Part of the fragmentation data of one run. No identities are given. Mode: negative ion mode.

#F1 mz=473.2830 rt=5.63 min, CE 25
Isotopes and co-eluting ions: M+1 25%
strong (>30%): 473.2818
weak (<5%): 140.1523 196.1130 199.2489 260.8953 261.7301 316.0407

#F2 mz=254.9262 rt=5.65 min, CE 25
strong (>30%): 186.9407
medium (5-30%): 78.9569

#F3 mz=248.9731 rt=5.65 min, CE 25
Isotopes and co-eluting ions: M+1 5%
strong (>30%): 248.9732
weak (<5%): 112.9843

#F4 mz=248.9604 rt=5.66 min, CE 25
strong (>30%): 112.9844

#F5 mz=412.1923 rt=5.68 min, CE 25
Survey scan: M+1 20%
strong (>30%): 115.9191 116.9271 386.2122
medium (5-30%): 99.9243 232.0891 412.1970

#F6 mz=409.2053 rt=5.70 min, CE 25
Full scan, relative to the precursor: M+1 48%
strong (>30%): 116.9271 409.2062
medium (5-30%): 97.4789 112.9045 126.3413 144.7563

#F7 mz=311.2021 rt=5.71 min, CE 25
strong (>30%): 174.9554 311.1994
medium (5-30%): 146.9607 149.0958 242.9442
weak (<5%): 79.0767 132.0926 137.9899 166.7907 184.8000

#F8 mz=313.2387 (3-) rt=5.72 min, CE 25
strong (>30%): 75.0066 97.4775 105.9776 114.9353 199.7338 244.8947 313.2382 575.6278 575.7194 621.0636
medium (5-30%): 201.1878

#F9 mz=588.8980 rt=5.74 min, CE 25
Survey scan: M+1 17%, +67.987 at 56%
strong (>30%): 83.8735 107.1099 112.9843 166.1617 180.9718 194.1648 204.0350 227.0692 248.9610

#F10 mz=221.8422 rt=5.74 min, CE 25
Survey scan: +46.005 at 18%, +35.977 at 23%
strong (>30%): 221.8424
medium (5-30%): 108.9501 110.0452 116.0250 161.8926 162.8376 174.1035 189.8888

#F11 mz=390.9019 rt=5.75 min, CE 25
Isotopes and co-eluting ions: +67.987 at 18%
strong (>30%): 254.9258
medium (5-30%): 157.0273 225.1766 233.8917 306.0229 374.1509

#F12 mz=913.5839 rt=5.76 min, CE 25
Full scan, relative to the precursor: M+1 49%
strong (>30%): 913.5837
medium (5-30%): 117.1141 257.0190 287.3364 400.9572 405.7961 429.1166 570.7882 605.3699 850.0067 907.2518

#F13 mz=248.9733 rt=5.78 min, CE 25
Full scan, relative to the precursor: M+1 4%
strong (>30%): 248.9731
weak (<5%): 112.9843

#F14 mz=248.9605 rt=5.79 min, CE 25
strong (>30%): 112.9843

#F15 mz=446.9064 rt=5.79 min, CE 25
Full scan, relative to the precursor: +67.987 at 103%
strong (>30%): 97.4764 174.9555 242.9444
medium (5-30%): 97.4822 183.6265 197.6200 277.9589

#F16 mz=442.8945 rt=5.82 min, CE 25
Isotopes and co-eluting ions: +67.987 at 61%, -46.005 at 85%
strong (>30%): 102.9555 112.9841
medium (5-30%): 103.1209 108.9118 238.9309 294.8918 386.1724

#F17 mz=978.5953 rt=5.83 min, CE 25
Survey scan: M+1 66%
strong (>30%): 111.9472 178.8257 197.8123 220.0934 468.4920 473.2594 645.8220

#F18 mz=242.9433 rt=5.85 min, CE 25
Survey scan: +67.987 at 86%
strong (>30%): 174.9555
medium (5-30%): 146.9601

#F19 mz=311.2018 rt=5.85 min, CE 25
strong (>30%): 174.9553 311.1991
medium (5-30%): 75.9777 146.9603 149.0962 161.1132

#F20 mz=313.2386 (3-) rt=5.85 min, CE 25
strong (>30%): 75.0067 97.4754 97.4822 244.8976 313.2393 748.9000
medium (5-30%): 83.7470 84.7486 145.4201 269.2105 271.2256 302.4956 330.6909 896.9279

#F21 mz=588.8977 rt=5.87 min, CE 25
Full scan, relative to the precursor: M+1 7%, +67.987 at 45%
strong (>30%): 97.4767 112.9840
medium (5-30%): 222.7061 387.0855

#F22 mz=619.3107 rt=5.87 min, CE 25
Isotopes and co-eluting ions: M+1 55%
strong (>30%): 121.0420 125.0584 152.1421 244.9413 352.9464

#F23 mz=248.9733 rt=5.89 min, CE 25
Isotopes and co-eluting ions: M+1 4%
strong (>30%): 248.9732
weak (<5%): 112.9843

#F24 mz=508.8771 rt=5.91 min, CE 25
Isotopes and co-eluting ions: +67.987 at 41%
strong (>30%): 196.1483 239.0850 304.9139 352.1569 484.8721 489.7517

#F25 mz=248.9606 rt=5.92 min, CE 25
strong (>30%): 112.9843

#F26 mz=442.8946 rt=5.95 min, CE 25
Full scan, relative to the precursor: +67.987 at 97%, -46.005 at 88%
strong (>30%): 102.9558
medium (5-30%): 87.8947 104.1400 151.1429 155.1338 209.0822 271.7423 325.2045

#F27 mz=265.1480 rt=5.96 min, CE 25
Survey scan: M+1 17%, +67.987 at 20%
strong (>30%): 265.1483
medium (5-30%): 96.9583 187.8076 202.1191

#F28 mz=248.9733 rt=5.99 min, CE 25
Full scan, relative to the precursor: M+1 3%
strong (>30%): 248.9732
weak (<5%): 112.9844

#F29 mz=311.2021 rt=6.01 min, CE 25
strong (>30%): 174.9554 311.1997
medium (5-30%): 129.9441 149.0963 164.8044
weak (<5%): 111.1216

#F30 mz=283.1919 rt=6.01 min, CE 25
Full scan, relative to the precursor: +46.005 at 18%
strong (>30%): 283.1914
medium (5-30%): 145.9597 226.1982

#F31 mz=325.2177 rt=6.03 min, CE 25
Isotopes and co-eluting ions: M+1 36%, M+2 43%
strong (>30%): 325.2175
medium (5-30%): 87.9505 89.7081 97.4797 133.4305 153.1491 183.5999

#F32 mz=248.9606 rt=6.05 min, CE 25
strong (>30%): 112.9843

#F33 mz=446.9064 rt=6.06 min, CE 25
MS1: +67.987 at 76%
strong (>30%): 174.9554 242.9425
medium (5-30%): 86.5641 97.4763 122.8337 217.6118

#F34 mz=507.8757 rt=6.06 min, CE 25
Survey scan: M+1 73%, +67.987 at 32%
strong (>30%): 85.8796 105.0694 129.0922 160.1715 191.9986 221.1020 221.8053 241.1920 244.2311

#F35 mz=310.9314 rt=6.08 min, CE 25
strong (>30%): 174.9556
medium (5-30%): 146.9603 149.0953

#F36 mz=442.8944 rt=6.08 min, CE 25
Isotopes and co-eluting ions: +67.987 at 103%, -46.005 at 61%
strong (>30%): 102.9549 170.9439 194.1833 201.1874

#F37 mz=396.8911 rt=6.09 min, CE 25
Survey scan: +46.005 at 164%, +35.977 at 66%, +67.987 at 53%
strong (>30%): 146.9224 192.9288 276.0242 332.0706 394.3761

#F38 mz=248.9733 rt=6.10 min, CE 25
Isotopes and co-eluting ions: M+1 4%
strong (>30%): 248.9732
weak (<5%): 112.9844

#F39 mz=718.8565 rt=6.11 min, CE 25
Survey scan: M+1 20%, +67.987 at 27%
strong (>30%): 174.9560 242.9434 386.7361 512.8219

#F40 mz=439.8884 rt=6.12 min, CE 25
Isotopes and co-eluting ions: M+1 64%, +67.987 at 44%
strong (>30%): 107.8624 190.9707 235.9259 363.3264 410.9224 413.4864 417.4618

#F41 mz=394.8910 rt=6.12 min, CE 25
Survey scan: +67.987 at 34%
strong (>30%): 97.4765 97.4820 118.7024 146.9376 190.9270

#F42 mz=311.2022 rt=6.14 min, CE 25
strong (>30%): 174.9553 311.1982
medium (5-30%): 146.9603 149.0960

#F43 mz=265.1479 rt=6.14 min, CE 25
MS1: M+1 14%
strong (>30%): 265.1470
medium (5-30%): 97.4757 100.2106 115.5336 137.9552 248.5762

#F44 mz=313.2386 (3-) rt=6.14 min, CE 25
strong (>30%): 75.0070 114.9348 244.8966 255.2339 313.2378 517.1177 596.3125 667.7084
medium (5-30%): 92.1722 97.4786 221.5231

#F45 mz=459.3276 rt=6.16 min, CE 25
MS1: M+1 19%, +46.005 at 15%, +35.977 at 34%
strong (>30%): 459.3271
medium (5-30%): 90.9935 192.0830 359.8141
weak (<5%): 114.9284

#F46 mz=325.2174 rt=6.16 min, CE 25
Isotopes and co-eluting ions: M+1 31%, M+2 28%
strong (>30%): 325.2179
medium (5-30%): 78.2455 97.4758 97.4810 136.8440 198.7313

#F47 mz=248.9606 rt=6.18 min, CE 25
strong (>30%): 112.9844

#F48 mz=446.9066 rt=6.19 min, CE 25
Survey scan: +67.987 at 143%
strong (>30%): 97.4761 174.9553 242.9431
medium (5-30%): 97.4824 107.1731 108.0211 135.2701

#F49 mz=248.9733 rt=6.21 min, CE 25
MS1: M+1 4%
strong (>30%): 248.9732
weak (<5%): 112.9844

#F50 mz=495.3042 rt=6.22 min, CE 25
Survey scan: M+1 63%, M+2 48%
strong (>30%): 207.1756 282.3527 400.1041 433.8635 459.3239

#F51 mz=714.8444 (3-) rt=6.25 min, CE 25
strong (>30%): 84.7580 85.1637 97.4791 115.9554 132.6362 197.5279 213.4894 238.9309 306.9181 427.2842 575.6241 865.6678 1014.1413 1115.4556 1722.3439

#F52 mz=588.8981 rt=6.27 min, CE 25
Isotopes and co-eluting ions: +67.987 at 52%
strong (>30%): 97.4797 112.9840 120.9287 186.3057 219.5963 234.5663 248.9605

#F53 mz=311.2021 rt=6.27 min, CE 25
strong (>30%): 174.9554 311.1991
medium (5-30%): 121.1444 146.9603 149.0964

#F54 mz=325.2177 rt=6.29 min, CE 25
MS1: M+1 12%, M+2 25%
strong (>30%): 325.2174
medium (5-30%): 209.7838 276.2972 322.7829

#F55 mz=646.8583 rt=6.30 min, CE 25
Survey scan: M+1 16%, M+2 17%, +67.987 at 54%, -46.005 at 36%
strong (>30%): 102.9553 124.0462 217.0662 297.1723 306.9176 362.2540 605.2095

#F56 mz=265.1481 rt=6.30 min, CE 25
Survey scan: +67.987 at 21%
strong (>30%): 97.4807 265.1474
medium (5-30%): 75.3966 77.9764 93.4578 96.9581 97.4738 158.2201

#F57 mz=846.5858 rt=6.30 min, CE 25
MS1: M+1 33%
strong (>30%): 297.2446 494.1902 575.6650
medium (5-30%): 93.8988 271.3258 293.1679 322.3629

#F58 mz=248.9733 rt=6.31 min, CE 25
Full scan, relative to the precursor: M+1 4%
strong (>30%): 248.9732
weak (<5%): 112.9843

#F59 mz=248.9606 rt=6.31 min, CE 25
strong (>30%): 112.9843

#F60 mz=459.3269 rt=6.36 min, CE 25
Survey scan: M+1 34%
strong (>30%): 459.3278
medium (5-30%): 221.0855 254.9278 260.7615

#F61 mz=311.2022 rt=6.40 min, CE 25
strong (>30%): 174.9554 311.1989
medium (5-30%): 146.9607 149.0965

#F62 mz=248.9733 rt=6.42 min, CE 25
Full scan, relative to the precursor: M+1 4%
strong (>30%): 248.9732
weak (<5%): 112.9844

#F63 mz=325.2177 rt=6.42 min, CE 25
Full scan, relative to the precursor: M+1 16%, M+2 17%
strong (>30%): 325.2175
medium (5-30%): 92.0276 100.9125 101.1036

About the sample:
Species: Homo sapiens
MS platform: Thermo Q Exactive Orbitrap
Sample: material: renal cancer cells; strain: RCC4; genotype: STBD1 knockdown (shSTBD1); medium: DMEM with 10% fetal bovine serum; method: negative ion mode; extract: methanol-chloroform lipid extraction
Data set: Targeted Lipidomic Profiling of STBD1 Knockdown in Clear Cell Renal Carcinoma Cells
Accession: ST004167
